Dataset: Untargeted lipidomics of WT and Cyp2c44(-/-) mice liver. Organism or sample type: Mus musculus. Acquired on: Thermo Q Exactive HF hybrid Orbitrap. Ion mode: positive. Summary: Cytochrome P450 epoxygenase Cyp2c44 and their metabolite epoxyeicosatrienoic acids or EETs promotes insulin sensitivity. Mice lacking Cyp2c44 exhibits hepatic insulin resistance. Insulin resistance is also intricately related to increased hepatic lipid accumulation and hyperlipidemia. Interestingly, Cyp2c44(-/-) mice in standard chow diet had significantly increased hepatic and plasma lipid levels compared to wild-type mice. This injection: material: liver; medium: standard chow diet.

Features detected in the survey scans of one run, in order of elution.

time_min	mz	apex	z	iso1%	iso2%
7.11	605.3965	3.7e6	-	-	-
7.11	640.5152	3.5e6	1	44	-
7.11	381.2976	3.5e6	-	-	-
7.11	480.3138	3.4e6	-	-	-
7.11	413.2660	3.4e6	-	-	-
7.11	738.4725	3.1e6	-	-	-
7.11	453.3182	2.9e6	-	-	-
7.11	467.3343	2.9e6	-	-	-
7.11	400.3416	2.3e6	-	-	-
7.11	732.5182	1.8e6	-	-	-
7.11	786.5308	1.8e6	1	48	-
7.11	451.2819	1.7e6	-	-	-
7.11	604.4333	1.5e6	-	-	-
7.11	645.4719	1.4e6	-	-	-
7.11	461.3240	1.4e6	-	-	-
7.11	353.1571	1.3e6	-	-	-
7.11	686.5562	1.3e6	-	-	-
7.11	645.4346	1.2e6	-	-	-
7.11	627.4260	1.1e6	-	-	-
7.11	460.3628	1.1e6	-	-	-
7.11	661.4293	1.1e6	-	-	-
7.11	295.1154	1.1e6	-	-	-
7.11	397.1832	1.1e6	-	-	-
7.11	777.5452	1.1e6	-	-	-
7.11	614.5009	9.7e5	-	-	-
7.11	408.2223	9.5e5	-	-	-
7.11	341.1573	9.5e5	-	-	-
7.13	770.5349	8.2e6	1	48	-
7.13	283.2056	5.1e6	-	-	-
7.13	462.3790	3.6e6	1	29	-
7.13	539.4458	2.5e6	-	-	-
7.13	766.5030	1.9e6	1	53	-
7.13	290.1598	1.8e6	-	-	-
7.13	555.4410	1.7e6	-	-	-
7.13	456.4406	1.4e6	-	-	-
7.13	656.5094	9.9e5	-	-	-
7.13	654.5663	9.8e5	-	-	-
7.14	596.5252	2.1e6	1	39	-
7.14	348.2015	1.7e6	-	-	-
7.14	427.3415	1.4e6	-	-	-
7.14	761.5528	1.1e6	-	-	-
7.14	860.4943	1.0e6	-	-	-
7.14	680.5113	1.0e6	-	-	-
7.16	450.3572	3.3e6	-	-	-
7.16	474.3424	2.0e6	-	-	-
7.17	456.3677	6.5e6	1	31	-
7.17	795.5387	1.8e6	-	-	-
7.17	722.4770	1.8e6	1	44	-
7.17	398.3415	1.7e6	-	-	-
7.17	828.5032	1.6e6	1	51	-
7.17	817.5424	1.5e6	-	-	-
7.17	968.5699	1.0e6	-	-	-
7.18	596.4524	3.2e6	1	42	-
7.18	598.1117	9.6e5	-	-	-
7.20	810.4929	3.1e6	1	47	-
7.20	371.3155	2.7e6	-	-	-
7.20	686.4851	2.6e6	1	42	-
7.20	608.4886	2.3e6	1	29	-
7.20	388.3420	2.1e6	-	-	-
7.20	439.3417	1.6e6	-	-	-
7.20	561.4512	1.3e6	-	-	-
7.20	580.4574	1.3e6	-	-	-
7.20	385.3463	1.2e6	-	-	-
7.20	646.4440	1.1e6	-	-	-
7.20	856.5356	9.9e5	1	51	-
7.20	637.4524	9.8e5	-	-	-
7.21	666.5315	8.5e6	1	41	-
7.21	368.4250	8.0e6	1	26	-
7.21	381.2974	6.7e6	-	-	-
7.21	802.5600	4.5e6	1	47	-
7.21	781.5773	3.2e6	1	55	20
7.21	480.2776	2.8e6	-	-	-
7.21	838.5238	2.4e6	1	51	-
7.21	526.4823	2.3e6	1	34	-
7.21	952.5766	2.1e6	1	53	-
7.21	942.6445	1.8e6	-	-	-
7.21	682.5265	1.7e6	-	-	-
7.21	570.5096	1.7e6	1	39	-
7.21	840.5395	1.5e6	-	-	-
7.21	671.4910	1.3e6	-	-	-
7.21	545.4542	9.6e5	-	-	-
7.23	478.1776	8.6e6	1	41	25
7.23	540.4980	7.7e6	1	36	-
7.23	376.3421	3.1e6	-	-	-
7.23	498.2881	2.9e6	-	-	-
7.23	738.5361	2.6e6	-	-	-
7.23	740.5255	2.1e6	1	44	-
7.23	359.3156	1.8e6	-	-	-
7.23	670.4901	1.6e6	-	-	-
7.23	523.4716	1.3e6	-	-	-
7.24	858.5305	6.5e6	1	54	-
7.24	622.5048	4.8e6	1	40	-
7.24	814.5237	2.8e6	-	-	-
7.25	564.4627	5.8e6	1	36	-
7.25	547.4352	4.3e6	1	36	-
7.25	479.3729	3.9e6	1	30	-
7.25	626.4639	3.7e6	1	51	-
7.25	398.3263	1.9e6	1	26	-
7.25	423.3467	1.3e6	-	-	-
7.25	262.1649	1.2e6	-	-	-
7.25	627.4249	1.2e6	-	-	-
7.27	415.3552	8.7e6	1	24	-
7.27	202.2162	6.8e6	1	16	-
7.27	380.3287	6.4e6	1	22	-
7.27	424.3419	5.4e6	-	-	-
7.27	378.2122	4.2e6	1	18	-
7.27	431.3129	4.1e6	-	-	-
7.27	477.4662	3.9e6	-	-	-
7.27	592.4939	3.7e6	1	34	-
7.27	334.1862	3.6e6	-	-	-
7.27	495.4770	3.4e6	-	-	-
7.27	362.2173	3.2e6	1	21	-
7.27	440.3730	3.2e6	1	28	-
7.27	318.1912	3.1e6	1	19	-
7.27	409.3313	2.8e6	1	25	-
7.27	610.5416	2.4e6	1	49	-
7.27	468.3680	2.3e6	-	-	-
7.27	455.3727	2.2e6	-	-	-
7.27	498.4513	2.2e6	1	33	-
7.27	336.2018	2.1e6	-	-	-
7.27	376.2330	1.8e6	-	-	-
7.27	274.1649	1.6e6	-	-	-
7.27	380.2281	1.6e6	-	-	-
7.27	578.4782	1.5e6	-	-	-
7.27	304.1755	1.4e6	-	-	-
7.27	582.5097	1.4e6	1	33	-
7.27	420.2592	1.4e6	-	-	-
7.27	322.1861	1.3e6	-	-	-
7.27	346.2223	1.3e6	-	-	-
7.27	496.4730	1.2e6	-	-	-
7.27	320.2068	1.2e6	-	-	-
7.27	418.2433	1.2e6	-	-	-
7.27	374.2173	1.1e6	-	-	-
7.27	514.4100	1.1e6	-	-	-
7.27	316.1755	1.1e6	-	-	-
7.27	260.1493	1.0e6	-	-	-
7.27	432.3679	9.9e5	-	-	-
7.27	580.5298	9.8e5	-	-	-
7.27	332.2067	9.7e5	-	-	-
7.27	302.1963	9.5e5	-	-	-
7.27	306.1911	9.5e5	-	-	-
7.28	440.4458	3.8e6	1	27	-
7.28	526.4098	3.5e6	-	-	-
7.28	622.4446	3.4e6	1	36	-
7.28	432.3833	3.2e6	-	-	-
7.28	521.1176	1.9e6	-	-	-
7.28	295.2633	1.7e6	-	-	-
7.28	552.5343	1.5e6	1	42	-
7.28	288.1805	1.4e6	-	-	-
7.28	423.4195	1.4e6	-	-	-
7.28	237.0831	1.3e6	-	-	-
7.28	397.3462	1.2e6	-	-	-
7.28	272.1493	1.0e6	-	-	-
7.28	227.1277	9.7e5	-	-	-
7.30	396.3107	1.0e7	-	-	-
7.30	844.5442	2.3e6	1	49	-
7.30	452.3731	2.0e6	-	-	-
7.30	300.2719	1.5e6	-	-	-
7.32	942.5462	2.3e6	-	-	-
7.32	522.4873	2.2e6	1	34	-
7.32	936.5834	1.9e6	1	54	-
7.32	925.5217	1.5e6	-	-	-
7.32	626.5725	1.4e6	1	50	-
7.32	348.3470	9.9e5	-	-	-
7.33	654.5312	2.2e6	1	43	-
7.33	850.5252	1.5e6	1	49	-
7.33	832.5329	1.1e6	-	-	-
7.34	510.4874	5.2e6	1	35	-
7.34	665.5191	1.8e6	-	-	-
7.34	740.4876	1.7e6	1	42	-
7.34	444.3681	1.4e6	-	-	-
7.34	786.5287	9.8e5	-	-	-
7.34	784.5126	9.6e5	1	49	-
7.35	463.3776	7.6e6	1	30	-
7.35	564.4386	4.1e6	1	32	-
7.35	834.5298	3.8e6	1	54	-
7.35	566.4185	3.8e6	1	34	-
7.35	898.5812	3.6e6	1	47	-
7.35	584.4522	2.5e6	1	44	-
7.35	688.4641	2.2e6	1	37	38
7.35	466.3886	2.1e6	-	-	-
7.35	746.5353	1.5e6	1	45	-
7.35	817.5431	1.2e6	-	-	-
7.35	724.4921	1.0e6	-	-	-
7.35	702.4802	9.5e5	-	-	-
7.37	782.5337	9.1e6	1	47	-
7.37	506.3386	6.9e6	1	34	-
7.37	666.5310	6.9e6	1	42	-
7.37	864.5762	5.4e6	1	58	-
7.37	834.5864	5.1e6	1	46	-
7.37	489.3120	4.3e6	1	32	-
7.37	805.5581	3.1e6	-	-	-
7.38	796.5133	8.1e6	1	49	-
7.38	756.5567	7.4e6	1	47	-
7.38	780.5564	6.3e6	1	43	-
7.38	664.5154	4.5e6	-	-	-
7.38	412.3417	1.8e6	-	-	-
7.39	545.3975	8.7e6	1	32	-
7.39	867.5192	7.2e6	1	56	17
7.39	758.5343	6.6e6	1	47	27
